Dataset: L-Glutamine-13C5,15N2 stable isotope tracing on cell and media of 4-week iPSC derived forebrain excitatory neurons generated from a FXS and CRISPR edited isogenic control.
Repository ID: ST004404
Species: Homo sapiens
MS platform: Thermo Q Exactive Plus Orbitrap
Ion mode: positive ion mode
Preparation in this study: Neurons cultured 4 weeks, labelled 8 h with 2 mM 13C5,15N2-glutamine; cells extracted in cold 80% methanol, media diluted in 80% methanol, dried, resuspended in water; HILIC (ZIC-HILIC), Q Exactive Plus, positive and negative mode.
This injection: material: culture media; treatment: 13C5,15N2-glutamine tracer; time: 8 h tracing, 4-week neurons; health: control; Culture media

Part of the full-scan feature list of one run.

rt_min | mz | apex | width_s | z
2.09 | 265.107 | 5.0e5 | 13 | -
2.09 | 147.065 | 4.6e5 | 10 | -
2.09 | 738.581 | 4.6e5 | 26 | 1
2.09 | 295.190 | 4.0e5 | 14 | -
2.09 | 269.175 | 3.9e5 | 23 | -
2.09 | 460.269 | 3.8e5 | 11 | -
2.09 | 232.136 | 3.7e5 | 7 | -
2.09 | 311.185 | 3.5e5 | 14 | -
2.09 | 325.201 | 3.4e5 | 13 | -
2.09 | 716.558 | 3.3e5 | 22 | 1
2.09 | 163.075 | 3.3e5 | 27 | -
2.09 | 360.238 | 3.2e5 | 14 | -
2.09 | 309.148 | 2.9e5 | 16 | -
2.09 | 376.233 | 2.9e5 | 17 | -
2.09 | 125.000 | 2.6e5 | 14 | -
2.09 | 253.143 | 2.5e5 | 23 | -
2.09 | 98.985 | 2.4e5 | 16 | -
2.09 | 183.138 | 2.4e5 | 20 | -
2.09 | 209.060 | 2.4e5 | 13 | -
2.09 | 169.122 | 2.3e5 | 27 | -
2.09 | 193.159 | 2.3e5 | 17 | -
2.09 | 221.154 | 2.3e5 | 17 | -
2.09 | 162.091 | 2.0e5 | 16 | -
2.09 | 281.175 | 2.0e5 | 10 | -
2.09 | 93.070 | 2.0e5 | 14 | -
2.09 | 412.180 | 1.8e5 | 6 | -
2.09 | 133.101 | 1.8e5 | 23 | -
2.09 | 235.133 | 1.7e5 | 26 | -
2.09 | 157.086 | 1.7e5 | 14 | -
2.09 | 392.228 | 1.7e5 | 11 | -
2.09 | 111.044 | 1.6e5 | 13 | -
2.09 | 769.592 | 1.4e5 | 11 | -
2.09 | 165.127 | 1.4e5 | 20 | -
2.09 | 167.143 | 1.2e5 | 9 | -
2.11 | 344.185 | 6.3e5 | 13 | -
2.11 | 272.186 | 5.6e5 | 11 | -
2.11 | 300.217 | 4.9e5 | 13 | -
2.11 | 729.590 | 4.6e5 | 20 | 1
2.11 | 249.112 | 4.5e5 | 22 | -
2.11 | 99.081 | 4.1e5 | 22 | -
